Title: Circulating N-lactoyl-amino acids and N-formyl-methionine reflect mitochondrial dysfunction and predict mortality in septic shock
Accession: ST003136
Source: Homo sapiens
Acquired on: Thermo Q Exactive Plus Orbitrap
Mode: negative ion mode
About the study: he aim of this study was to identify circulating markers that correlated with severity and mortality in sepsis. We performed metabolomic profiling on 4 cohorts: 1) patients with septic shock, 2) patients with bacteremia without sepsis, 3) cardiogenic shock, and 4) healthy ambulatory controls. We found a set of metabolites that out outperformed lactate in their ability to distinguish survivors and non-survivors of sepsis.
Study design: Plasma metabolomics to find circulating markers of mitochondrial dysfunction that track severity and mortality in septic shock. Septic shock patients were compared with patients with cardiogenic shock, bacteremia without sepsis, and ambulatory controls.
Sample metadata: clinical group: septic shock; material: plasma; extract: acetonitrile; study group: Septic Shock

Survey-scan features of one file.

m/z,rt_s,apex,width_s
361.151,200,1.1e6,10
119.050,200,1.0e6,10
96.922,200,9.1e5,22
224.002,200,8.6e5,7
267.992,200,8.5e5,7
158.082,200,7.4e5,10
336.101,200,7.0e5,8
107.050,200,5.0e5,23
387.166,200,4.6e5,19
108.902,200,4.5e5,16
313.057,200,4.3e5,15
162.023,200,3.9e5,12
279.111,200,3.7e5,9
220.061,200,3.6e5,12
370.098,200,3.3e5,9
211.002,200,3.1e5,17
386.065,200,3.1e5,16
544.769,200,3.1e5,10
329.070,200,3.0e5,21
149.025,200,2.3e5,9
256.132,200,2.2e5,14
341.124,200,2.2e5,10
173.004,200,2.2e5,15
526.248,200,2.1e5,7
379.198,200,2.0e5,12
212.999,200,1.8e5,10
352.104,200,1.7e5,14
286.772,200,1.7e5,7
203.129,200,1.5e5,14
327.145,200,1.5e5,19
268.028,200,1.5e5,10
449.276,200,1.5e5,9
397.127,200,1.4e5,15
137.892,200,1.4e5,20
133.030,200,1.4e5,10
166.033,200,1.4e5,5
274.085,200,1.4e5,15
271.041,200,1.2e5,13
273.128,200,1.2e5,15
182.387,200,1.1e5,9
187.061,200,1.1e5,9
313.148,200,1.0e5,6
186.077,200,1.0e5,15
90.010,200,8.7e4,20
171.831,200,7.9e4,20
164.058,201,1.3e6,7
258.992,201,1.2e6,10
506.794,201,7.7e5,16
190.051,201,6.3e5,13
542.771,201,6.0e5,14
162.839,201,4.7e5,20
200.035,201,3.8e5,7
256.155,201,3.3e5,13
238.109,201,3.2e5,14
502.798,201,3.1e5,15
220.971,201,3.1e5,18
321.001,201,2.9e5,7
182.046,201,2.7e5,13
377.218,201,2.7e5,26
179.038,201,2.6e5,26
328.764,201,2.5e5,14
385.150,201,2.4e5,13
505.799,201,1.9e5,14
257.176,201,1.9e5,12
327.072,201,1.8e5,8
343.995,201,1.7e5,17
117.035,201,1.7e5,14
427.136,201,1.7e5,5
737.787,201,1.6e5,7
158.939,201,1.6e5,19
222.968,201,1.6e5,12
242.997,201,1.6e5,14
174.964,201,1.5e5,22
179.731,201,1.4e5,9
308.078,201,1.4e5,9
93.046,201,8.4e4,14
367.055,203,2.6e5,8
508.792,203,2.5e5,17
495.297,203,2.3e5,16
283.987,203,2.3e5,9
193.035,203,1.9e5,13
166.984,203,1.5e5,6
383.135,203,1.4e5,15
388.063,203,1.2e5,10
331.078,203,1.0e5,9
461.129,204,9.0e5,7
210.932,204,2.2e5,14
425.152,204,1.7e5,6
344.190,204,1.4e5,15
465.122,204,1.4e5,6
168.832,204,8.8e4,10
463.234,204,7.9e4,6
504.796,205,8.3e5,16
276.055,205,3.7e5,9
282.052,205,2.3e5,8
253.019,205,2.2e5,11
509.276,205,1.7e5,16
134.865,205,1.4e5,32
332.916,205,1.3e5,15
276.978,205,9.9e4,18
326.766,205,8.1e4,7
350.076,205,8.1e4,7
70.265,205,8.0e4,6
193.013,206,4.6e5,9
97.005,206,2.9e5,8
330.762,206,2.1e5,14
385.029,206,1.5e5,8
195.011,206,1.5e5,8
222.114,206,6.9e4,8
114.031,207,4.5e5,9
312.909,207,1.1e5,15
158.119,207,1.0e5,6
342.175,207,9.5e4,8
329.099,207,8.3e4,5
137.036,208,5.8e5,16
248.023,208,3.6e5,12
330.919,208,2.5e5,18
388.170,208,6.1e4,7
151.040,210,9.0e5,24
240.065,210,1.9e5,11
242.062,210,6.8e4,7
619.289,211,1.4e6,5
548.123,211,9.7e5,19
198.954,211,5.9e5,16
599.321,211,5.7e5,5
258.921,211,1.9e5,16
597.305,212,4.1e5,5
520.128,212,3.4e5,21
252.942,212,2.9e5,21
411.108,212,1.4e5,7
581.241,212,1.2e5,6
197.958,212,1.2e5,15
254.939,212,1.2e5,16
276.932,212,8.7e4,12
318.174,212,7.7e4,6
215.015,213,7.7e5,8
204.030,213,6.1e5,8
595.289,213,5.2e5,6
344.157,213,4.7e5,6
217.012,213,2.6e5,8
236.048,213,8.9e4,15
296.100,213,8.5e4,13
334.074,213,7.8e4,7
336.160,214,2.5e5,16
332.077,214,2.4e5,8
287.132,214,2.4e5,5
445.208,214,2.3e5,8
303.082,214,1.6e5,8
278.055,214,1.5e5,7
479.229,214,9.7e4,5
118.059,214,8.9e4,18
355.143,214,8.7e4,7
526.248,216,6.6e5,6
424.017,216,6.4e5,5
156.067,216,5.4e5,21
216.029,216,5.2e5,8
279.112,216,4.6e5,5
440.012,216,1.9e5,5
123.949,216,1.4e5,19
144.970,216,1.4e5,16
244.133,216,1.3e5,5
304.660,216,1.2e5,5
136.040,216,6.5e4,11
70.946,217,8.5e5,20
72.943,217,8.4e5,19
335.135,217,6.9e5,8
114.038,217,5.2e5,13
142.973,217,4.5e5,20
87.973,217,4.2e5,21
223.109,217,2.7e5,5
89.970,217,2.7e5,21
341.081,217,2.5e5,4
195.976,217,2.5e5,23
193.979,217,1.7e5,23
218.026,217,1.7e5,8
316.159,217,1.4e5,5
476.183,217,1.1e5,6
99.926,217,9.1e4,14
433.208,217,7.8e4,6
200.041,217,7.0e4,7
88.041,217,6.8e4,8
127.051,218,1.3e6,5
277.096,218,1.3e6,12
242.117,218,8.1e5,6
139.985,218,7.9e5,10
307.119,218,7.1e5,6
329.088,218,4.6e5,8
363.166,218,3.4e5,6
197.129,218,2.6e5,6
288.064,218,2.5e5,5
335.171,218,1.6e5,9
158.028,218,1.6e5,16
146.028,218,1.4e5,7
106.923,218,9.1e4,15
118.042,218,6.7e4,8
168.030,219,8.4e5,5
242.997,219,6.6e5,7
219.114,219,5.8e5,5
140.976,219,4.9e5,20
138.056,219,3.5e5,8
429.242,219,2.6e5,6
258.992,219,2.4e5,7
127.015,219,2.2e5,18
190.051,219,2.1e5,6
125.036,219,1.9e5,12
836.009,219,1.5e5,8
248.096,220,1.2e6,6
302.114,220,1.2e6,5
286.115,220,1.1e6,3
175.097,220,1.1e6,5
462.177,220,1.1e6,9
107.050,220,1.0e6,9
261.008,220,9.8e5,7
257.176,220,9.5e5,6
142.051,220,8.1e5,14
117.019,220,7.7e5,9
504.097,220,6.6e5,6
119.045,220,3.6e5,9
279.233,220,3.0e5,12
105.019,220,2.9e5,9
611.380,220,2.9e5,12
130.051,220,2.8e5,12
141.031,220,2.1e5,13
342.083,220,2.0e5,5
350.058,220,1.9e5,9
108.030,220,1.8e5,8
431.192,220,1.7e5,14
252.099,220,1.4e5,6
110.025,220,1.1e5,12
144.067,221,1.4e6,5
116.035,221,1.4e6,8
129.019,221,1.4e6,7
99.045,221,1.2e6,3
437.069,221,1.1e6,3
273.007,221,1.1e6,3
79.957,221,1.0e6,6
174.077,221,1.0e6,5
173.082,221,9.8e5,5
245.012,221,9.2e5,5
143.035,221,9.1e5,5
252.062,221,8.8e5,3
158.082,221,8.7e5,5
359.135,221,8.6e5,10
362.182,221,8.1e5,5
349.044,221,7.5e5,8
113.024,221,7.4e5,12
105.053,221,7.4e5,5
221.111,221,7.4e5,3
357.083,221,7.1e5,7
201.113,221,7.1e5,5
178.054,221,7.1e5,3
259.987,221,7.0e5,5
90.019,221,6.9e5,18
181.020,221,6.9e5,5
129.036,221,6.6e5,6
157.087,221,6.6e5,9
125.991,221,6.3e5,3
126.031,221,6.2e5,10
517.221,221,6.2e5,7
88.004,221,5.9e5,12
112.999,221,5.8e5,8
112.986,221,5.5e5,9
131.035,221,5.4e5,10
106.981,221,5.4e5,5
123.056,221,4.6e5,3
152.002,221,4.5e5,3
192.034,221,4.4e5,3
145.051,221,4.2e5,8
77.016,221,4.1e5,14
288.018,221,4.0e5,3
207.014,221,4.0e5,9
85.030,221,3.9e5,7
281.249,221,3.7e5,14
208.062,221,3.7e5,3
265.066,221,3.7e5,3
187.098,221,3.5e5,8
395.115,221,3.5e5,7
315.073,221,3.2e5,7
162.023,221,3.1e5,7
276.055,221,3.0e5,5
72.993,221,2.6e5,10
343.140,221,2.4e5,13
331.103,221,2.3e5,6
159.066,221,2.3e5,8
112.015,221,2.1e5,10
124.040,221,2.1e5,6
335.102,221,1.7e5,9
269.212,221,1.1e5,21
159.030,222,1.5e6,5
255.233,222,1.4e6,18
347.171,222,1.3e6,7
73.030,222,1.3e6,10
134.013,222,1.1e6,8
85.005,222,1.0e6,51
129.056,222,8.9e5,16
327.072,222,8.5e5,7
275.023,222,7.8e5,5
275.094,222,7.5e5,8
389.103,222,6.7e5,5
452.087,222,6.6e5,5
333.119,222,5.5e5,7
74.025,222,5.4e5,15
98.036,222,5.4e5,7
599.205,222,5.0e5,6
247.155,222,4.5e5,7
411.203,222,3.9e5,8
173.045,222,3.7e5,15
201.035,222,3.6e5,15
132.868,222,2.4e5,47
152.023,222,2.2e5,7
238.072,222,2.1e5,8
278.113,222,1.8e5,5
207.139,222,1.8e5,5
143.071,222,1.7e5,19
299.186,222,1.5e5,5
269.176,222,1.0e5,13
199.038,224,1.0e6,15
361.151,224,8.4e5,9
115.040,224,6.7e5,10
240.047,224,6.6e5,5
202.109,224,5.9e5,5
364.062,224,5.8e5,6
118.033,224,5.6e5,3
164.840,224,4.9e5,8
111.045,224,4.0e5,7
240.064,224,4.0e5,7
384.047,224,3.6e5,8
136.010,224,3.6e5,8
352.103,224,2.5e5,5
261.080,224,2.4e5,7
267.035,224,1.6e5,12
185.082,224,1.2e5,12
171.103,224,1.1e5,14
173.004,224,1.0e5,15
109.041,224,9.7e4,29
128.047,225,1.1e6,6
139.007,225,1.0e6,6
321.156,225,1.0e6,6
175.025,225,9.8e5,12
162.842,225,5.8e5,7
208.935,225,4.5e5,6
245.139,225,4.1e5,7
158.046,225,4.0e5,5
525.271,225,3.5e5,14
164.023,225,3.1e5,5
457.102,225,2.6e5,8
223.038,225,2.4e5,5
408.133,225,2.4e5,7
210.932,225,2.3e5,5
330.110,225,2.1e5,6
259.130,225,2.1e5,7
99.009,225,2.0e5,10
247.099,225,1.9e5,6
166.835,225,1.9e5,10
115.015,225,1.7e5,10
190.018,225,1.7e5,6
233.045,225,1.5e5,6
172.098,225,1.2e5,6
479.229,226,1.0e6,5
136.991,226,8.9e5,7
225.024,226,8.2e5,5
233.084,226,8.1e5,5
361.224,226,6.5e5,6
266.104,226,6.4e5,5
366.065,226,5.8e5,7
475.292,226,4.9e5,6
168.041,226,4.8e5,6
98.967,226,3.8e5,19
243.160,226,3.8e5,9
151.040,226,3.8e5,8
183.052,226,3.6e5,5
341.124,226,2.7e5,8
290.644,226,2.5e5,5
349.151,226,2.5e5,8
495.260,226,2.2e5,6
271.626,226,2.2e5,6
270.798,226,2.2e5,8
359.098,226,2.1e5,5
266.804,226,1.8e5,8
427.197,226,1.7e5,5
357.119,226,1.7e5,12
282.044,226,1.6e5,6
236.103,226,1.6e5,6
269.078,226,1.5e5,7
347.135,226,1.4e5,14
405.177,226,1.4e5,14
163.061,226,1.4e5,13
110.036,226,1.2e5,7
137.987,227,1.3e6,3
500.279,227,6.5e5,5
152.884,227,4.5e5,11
267.045,227,4.3e5,6
150.887,227,4.2e5,9
210.842,227,3.1e5,9
348.050,227,3.1e5,10
268.801,227,2.8e5,9
234.992,227,2.6e5,5
113.097,227,2.1e5,5
291.018,227,2.1e5,4
154.881,227,1.9e5,8
